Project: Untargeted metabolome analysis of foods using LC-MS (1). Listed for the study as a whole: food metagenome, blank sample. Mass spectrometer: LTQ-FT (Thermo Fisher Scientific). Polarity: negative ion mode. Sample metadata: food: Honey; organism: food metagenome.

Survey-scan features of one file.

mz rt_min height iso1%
676.193 13.14 2.0e4 -
443.099 13.14 1.9e4 -
458.183 13.16 4.7e4 -
227.065 13.16 4.2e4 -
368.280 13.16 4.1e4 -
480.810 13.16 2.9e4 -
520.084 13.16 2.8e4 -
741.219 13.16 2.6e4 -
432.140 13.16 2.5e4 -
377.106 13.19 4.3e4 -
1110.051 13.19 4.2e4 -
559.883 13.19 3.6e4 -
539.155 13.19 3.4e4 -
955.001 13.19 3.3e4 -
295.101 13.19 3.3e4 -
957.119 13.19 3.1e4 -
564.715 13.19 3.0e4 -
433.130 13.19 2.9e4 -
349.075 13.19 2.9e4 -
278.123 13.19 2.8e4 -
382.104 13.19 2.3e4 -
516.723 13.19 2.3e4 -
213.016 13.19 2.2e4 -
341.062 13.19 1.6e4 -
480.489 13.22 4.9e4 -
559.448 13.22 4.8e4 -
450.502 13.22 4.5e4 -
395.092 13.22 4.4e4 -
368.274 13.22 3.7e4 -
489.141 13.22 3.6e4 -
520.334 13.22 3.4e4 -
750.981 13.22 3.1e4 -
953.611 13.22 2.8e4 -
667.185 13.22 2.8e4 -
491.136 13.22 2.7e4 -
277.031 13.22 2.3e4 -
180.058 13.25 4.1e4 -
179.054 13.25 3.7e4 -
769.212 13.25 2.6e4 -
944.241 13.25 2.0e4 -
736.124 13.25 1.8e4 -
480.169 13.27 4.0e4 -
227.064 13.27 3.8e4 -
1110.090 13.27 3.5e4 -
873.256 13.27 3.2e4 -
1017.293 13.27 2.7e4 -
564.272 13.27 2.6e4 -
575.154 13.27 1.6e4 -
221.066 13.30 4.5e4 -
557.165 13.30 3.9e4 -
1021.314 13.30 3.6e4 -
207.050 13.30 2.9e4 -
537.140 13.30 2.7e4 -
520.962 13.30 2.2e4 -
323.091 13.30 2.0e4 -
627.169 13.30 1.7e4 -
495.130 13.33 4.8e4 -
431.115 13.33 4.6e4 -
265.055 13.33 4.2e4 -
525.140 13.33 4.0e4 -
545.166 13.33 3.7e4 -
573.160 13.33 3.5e4 -
657.179 13.33 2.6e4 -
569.166 13.33 2.4e4 -
378.086 13.33 2.1e4 -
1020.277 13.33 1.6e4 -
375.090 13.35 3.7e4 -
543.150 13.35 3.2e4 -
405.100 13.35 2.6e4 -
387.090 13.35 1.5e4 -
575.176 13.38 4.2e4 -
379.085 13.38 3.9e4 -
389.105 13.38 2.9e4 -
617.185 13.38 2.8e4 -
447.110 13.38 2.6e4 -
855.246 13.38 2.1e4 -
1136.348 13.41 4.6e4 -
398.098 13.41 4.4e4 -
539.156 13.41 3.9e4 -
651.190 13.41 3.9e4 -
460.350 13.41 3.8e4 -
1129.392 13.41 3.7e4 -
844.078 13.41 2.5e4 -
457.152 13.41 2.4e4 -
531.114 13.41 2.1e4 -
693.162 13.44 4.6e4 -
400.114 13.44 4.2e4 -
581.176 13.44 4.2e4 -
649.173 13.44 4.1e4 -
755.234 13.44 4.1e4 -
629.185 13.44 3.4e4 -
954.986 13.44 3.4e4 -
369.094 13.44 3.1e4 -
527.071 13.44 2.7e4 -
359.757 13.44 2.5e4 -
520.083 13.44 2.4e4 -
409.095 13.44 2.3e4 -
517.135 13.47 4.3e4 -
313.075 13.47 3.3e4 -
559.144 13.47 2.9e4 -
424.943 13.47 2.8e4 -
635.195 13.47 2.7e4 -
368.263 13.47 2.4e4 -
548.149 13.47 2.3e4 -
529.135 13.47 2.3e4 -
325.111 13.47 1.5e4 -
424.921 13.50 4.8e4 -
603.170 13.50 4.4e4 -
497.109 13.50 2.6e4 -
335.059 13.50 1.9e4 -
504.167 13.53 3.8e4 -
1104.771 13.56 4.5e4 -
493.114 13.56 3.6e4 -
303.070 13.56 2.3e4 -
127.331 13.56 2.0e4 -
711.235 13.56 1.9e4 -
275.075 13.56 1.9e4 -
369.127 13.56 1.9e4 -
450.220 13.56 1.8e4 -
207.050 13.59 2.7e4 -
638.178 13.59 2.6e4 -
361.069 13.59 1.2e4 -
509.131 13.62 2.4e4 -
307.101 13.62 2.1e4 -
493.151 13.62 1.3e4 -
394.588 13.65 4.7e4 -
424.941 13.65 3.9e4 -
1026.329 13.65 2.3e4 -
291.070 13.65 1.7e4 -
263.075 13.68 4.7e4 -
394.566 13.68 4.5e4 -
215.032 13.68 3.9e4 -
227.065 13.68 3.2e4 -
334.083 13.68 1.8e4 -
395.079 13.68 1.1e4 -
439.105 13.70 3.2e4 -
369.094 13.70 3.1e4 -
306.089 13.70 2.0e4 -
568.174 13.70 1.9e4 -
403.106 13.70 1.5e4 -
549.171 13.70 1.5e4 -
368.265 13.70 1.4e4 -
623.195 13.73 2.1e4 -
413.105 13.73 2.0e4 -
593.165 13.73 1.8e4 -
448.537 13.73 1.8e4 -
540.135 13.76 2.2e4 -
341.101 13.76 1.3e4 -
509.145 13.76 1.3e4 -
369.112 13.76 9.9e3 -
143.034 13.80 1.6e4 -
610.182 13.80 1.5e4 -
424.917 13.83 4.8e4 -
538.164 13.83 2.1e4 -
564.272 13.83 2.0e4 -
548.149 13.83 1.3e4 -
351.085 13.83 1.0e4 -
448.134 13.83 1.0e4 -
394.560 13.87 4.2e4 -
873.256 13.87 3.5e4 -
265.055 13.87 3.1e4 -
549.150 13.87 2.9e4 -
279.070 13.87 2.8e4 -
460.325 13.87 2.7e4 -
690.454 13.87 2.4e4 -
177.039 13.87 2.4e4 -
613.739 13.87 2.0e4 -
480.811 13.87 1.9e4 -
552.373 13.87 1.8e4 -
359.741 13.87 1.7e4 -
593.149 13.90 2.7e4 -
571.085 13.90 1.5e4 -
369.094 13.93 3.8e4 -
295.065 13.93 2.4e4 -
633.120 13.93 1.4e4 -
268.074 13.93 1.1e4 -
721.193 13.96 3.4e4 -
502.144 13.96 2.1e4 -
520.961 13.96 1.8e4 -
471.071 13.96 1.7e4 -
1054.318 13.99 4.0e4 37
221.065 13.99 2.6e4 -
431.100 13.99 2.2e4 -
481.115 13.99 1.6e4 -
416.108 13.99 1.5e4 -
460.319 13.99 1.3e4 -
127.331 13.99 1.3e4 -
382.104 13.99 1.2e4 -
163.845 13.99 1.2e4 -
379.121 13.99 1.2e4 -
424.921 14.02 4.6e4 -
920.641 14.02 3.6e4 -
541.129 14.02 3.2e4 -
448.257 14.02 1.7e4 -
750.982 14.02 1.7e4 -
451.141 14.02 1.5e4 -
451.104 14.02 1.2e4 -
515.119 14.05 4.6e4 -
394.571 14.05 4.4e4 -
502.176 14.05 3.3e4 -
